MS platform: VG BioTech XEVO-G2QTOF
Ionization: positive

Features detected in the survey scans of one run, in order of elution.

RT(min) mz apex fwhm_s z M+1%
7.79 115.964 2.0e2 4 - -
7.79 112.516 1.8e2 8 - -
7.79 163.041 1.5e2 5 - -
7.80 141.986 2.3e2 1 - -
7.80 129.513 1.3e2 4 - -
7.80 149.932 1.3e2 4 - -
7.81 181.158 2.0e2 7 - -
7.81 186.955 2.0e2 3 - -
7.81 465.238 1.4e2 5 - -
7.82 147.931 2.8e2 2 - -
7.82 295.226 1.5e2 8 - -
7.82 251.201 2.6e2 7 - -
7.82 130.006 2.2e2 1 - -
7.82 171.992 1.4e2 5 - -
7.82 297.241 1.3e2 2 - -
7.83 113.017 2.7e2 6 - -
7.83 199.170 2.4e2 2 - -
7.83 91.501 1.6e2 2 - -
7.84 269.217 2.4e2 2 - -
7.84 141.983 2.1e2 2 - -
7.84 182.987 1.9e2 1 - -
7.84 197.152 1.7e2 1 - -
7.84 114.016 1.3e2 2 - -
7.84 176.093 1.2e2 2 - -
7.84 99.509 1.2e2 2 - -
7.84 188.954 2.2e2 1 - -
7.85 279.231 1.8e2 2 - -
7.85 112.521 1.7e2 4 - -
7.85 130.052 1.4e2 1 - -
7.85 149.930 2.3e2 2 - -
7.85 130.007 2.0e2 4 - -
7.85 131.535 1.7e2 5 - -
7.85 512.199 1.6e2 3 - -
7.85 167.999 1.2e2 3 - -
7.86 182.961 1.9e2 4 - -
7.86 181.161 1.8e2 4 - -
7.86 355.097 1.4e2 2 - -
7.86 213.183 2.6e2 1 - -
7.86 169.977 2.2e2 10 - -
7.87 163.042 1.6e2 2 - -
7.87 297.242 1.4e2 3 - -
7.87 149.927 1.3e2 2 - -
7.88 110.020 3.1e2 4 - -
7.88 223.987 2.0e2 4 - -
7.88 178.991 1.7e2 1 - -
7.88 163.148 1.6e2 15 - -
7.88 153.125 1.3e2 4 - -
7.89 318.303 1.9e2 2 - -
7.89 91.501 1.8e2 2 - -
7.89 140.994 1.7e2 1 - -
7.89 126.971 1.2e2 2 - -
7.89 511.207 1.5e2 1 - -
7.89 90.511 1.4e2 3 - -
7.89 89.506 1.2e2 3 - -
7.90 111.523 2.9e2 1 - -
7.90 141.984 1.9e2 3 - -
7.90 199.170 1.9e2 3 - -
7.90 188.958 1.9e2 2 - -
7.90 156.990 2.7e2 6 - -
7.90 163.038 2.4e2 2 - -
7.90 102.035 1.4e2 1 - -
7.91 251.198 3.3e2 3 - -
7.91 165.985 1.3e2 1 - -
7.91 171.145 1.7e2 1 - -
7.91 223.993 1.7e2 1 - -
7.91 195.992 1.5e2 5 - -
7.92 213.186 1.2e2 1 - -
7.92 130.967 1.6e2 3 - -
7.92 147.930 2.6e2 9 - -
7.93 194.118 1.7e2 3 - -
7.94 141.987 1.3e2 5 - -
7.94 149.934 1.2e2 3 - -
7.94 158.005 2.0e2 4 - -
7.94 115.963 1.3e2 3 - -
7.96 113.016 3.0e2 3 - -
7.96 91.501 1.9e2 2 - -
7.96 194.112 1.4e2 4 - -
7.96 114.016 1.2e2 7 - -
7.97 130.009 1.8e2 3 - -
7.97 153.127 1.4e2 3 - -
7.97 112.518 3.3e2 5 - -
7.97 251.201 1.7e2 5 - -
7.97 181.159 1.5e2 6 - -
7.97 147.932 1.5e2 4 - -
7.97 251.140 1.4e2 4 - -
7.98 213.183 1.7e2 6 - -
7.98 511.201 1.3e2 3 - -
7.98 110.019 2.5e2 5 - -
7.98 188.956 2.4e2 2 - -
7.98 91.505 1.4e2 4 - -
7.98 130.047 1.2e2 1 - -
7.98 281.252 1.5e2 2 - -
7.99 186.979 2.4e2 7 - -
7.99 251.136 1.4e2 3 - -
7.99 140.995 1.7e2 4 - -
7.99 197.155 1.3e2 4 - -
8.00 295.223 2.1e2 3 - -
8.00 131.534 1.6e2 1 - -
8.00 90.510 2.3e2 3 - -
8.01 111.521 3.7e2 1 - -
8.02 186.954 1.4e2 2 - -
8.02 182.962 1.4e2 3 - -
8.02 237.187 1.4e2 2 - -
8.03 112.518 2.8e2 5 - -
8.03 157.999 1.6e2 2 - -
8.04 169.977 1.8e2 5 - -
8.04 156.988 1.7e2 2 - -
8.04 153.126 1.6e2 4 - -
8.04 156.991 2.9e2 4 - -
8.04 251.198 2.4e2 2 - -
8.04 130.967 1.5e2 5 - -
8.04 91.502 2.2e2 1 - -
8.04 195.993 2.0e2 2 - -
8.04 209.188 1.5e2 3 - -
8.05 297.242 1.6e2 3 - -
8.05 143.038 1.3e2 5 - -
8.05 281.248 2.7e2 3 - -
8.05 295.231 2.0e2 2 - -
8.05 223.986 1.9e2 5 - -
8.05 213.188 1.8e2 2 - -
8.05 128.949 1.6e2 3 - -
8.05 132.532 1.4e2 2 - -
8.05 154.991 1.3e2 3 - -
8.06 148.059 1.8e2 1 - -
8.06 171.150 1.6e2 3 - -
8.06 141.983 2.1e2 7 - -
8.07 199.168 1.6e2 1 - -
8.07 190.955 2.4e2 6 - -
8.08 110.020 3.2e2 4 - -
8.08 188.958 1.8e2 3 - -
8.08 113.018 2.9e2 2 - -
8.08 147.931 1.9e2 2 - -
8.08 91.502 1.3e2 2 - -
8.08 140.996 1.7e2 2 - -
8.08 130.050 1.6e2 3 - -
8.09 158.963 2.8e2 1 - -
8.09 251.200 2.3e2 2 - -
8.09 131.533 1.9e2 2 - -
8.10 163.037 3.0e2 2 - -
8.10 223.991 2.6e2 4 - -
8.11 90.507 3.6e2 3 - -
8.11 149.933 2.1e2 2 - -
8.12 91.503 1.7e2 3 - -
8.14 129.126 2.8e2 4 - -
8.14 182.986 1.5e2 2 - -
8.15 112.521 2.6e2 3 - -
8.15 130.965 2.0e2 6 - -
8.15 111.117 1.7e2 4 - -
8.15 213.184 1.8e2 4 - -
8.15 130.010 1.5e2 1 - -
8.15 101.069 1.3e2 2 - -
8.15 129.129 3.4e2 4 - -
8.15 297.242 1.6e2 2 - -
8.15 295.227 1.6e2 1 - -
8.16 169.977 2.0e2 1 - -
8.16 199.171 1.5e2 4 - -
8.16 163.041 2.7e2 5 - -
8.16 153.130 1.4e2 2 - -
8.17 295.235 1.3e2 2 - -
8.17 186.956 1.3e2 4 - -
8.18 110.020 3.0e2 2 - -
8.18 188.957 3.0e2 1 - -
8.18 223.987 2.0e2 4 - -
8.18 165.983 1.7e2 1 - -
8.19 223.990 2.4e2 4 - -
8.19 128.953 1.5e2 1 - -
8.19 195.993 1.5e2 3 - -
8.19 101.071 1.4e2 2 - -
8.20 112.524 1.2e2 2 - -
8.20 112.517 3.0e2 4 - -
8.20 295.224 2.2e2 5 - -
8.20 297.243 1.6e2 4 - -
8.20 185.156 1.4e2 2 - -
8.20 186.959 1.3e2 2 - -
8.21 158.005 2.2e2 4 - -
8.21 99.513 1.6e2 2 - -
8.22 213.184 1.5e2 1 - -
8.22 143.955 1.2e2 5 - -
8.22 91.505 2.8e2 1 - -
8.22 163.033 1.5e2 2 - -
8.22 239.199 1.2e2 2 - -
8.23 158.000 2.1e2 3 - -
8.23 130.049 1.7e2 7 - -
8.23 85.076 1.2e2 2 - -
8.23 182.963 2.0e2 2 - -
8.23 130.968 1.3e2 2 - -
8.24 195.990 2.2e2 2 - -
8.24 91.502 1.9e2 4 - -
8.24 251.200 1.7e2 2 - -
8.24 147.934 1.5e2 2 - -
8.24 149.931 1.9e2 1 - -
8.25 190.958 1.9e2 3 - -
8.25 281.257 1.6e2 3 - -
8.25 154.967 1.3e2 2 - -
8.25 153.127 1.3e2 1 - -
8.25 186.984 2.4e2 1 - -
8.25 195.996 1.3e2 1 - -
8.25 165.990 1.3e2 1 - -
8.25 163.038 3.0e2 3 - -
8.25 281.250 3.0e2 3 - -
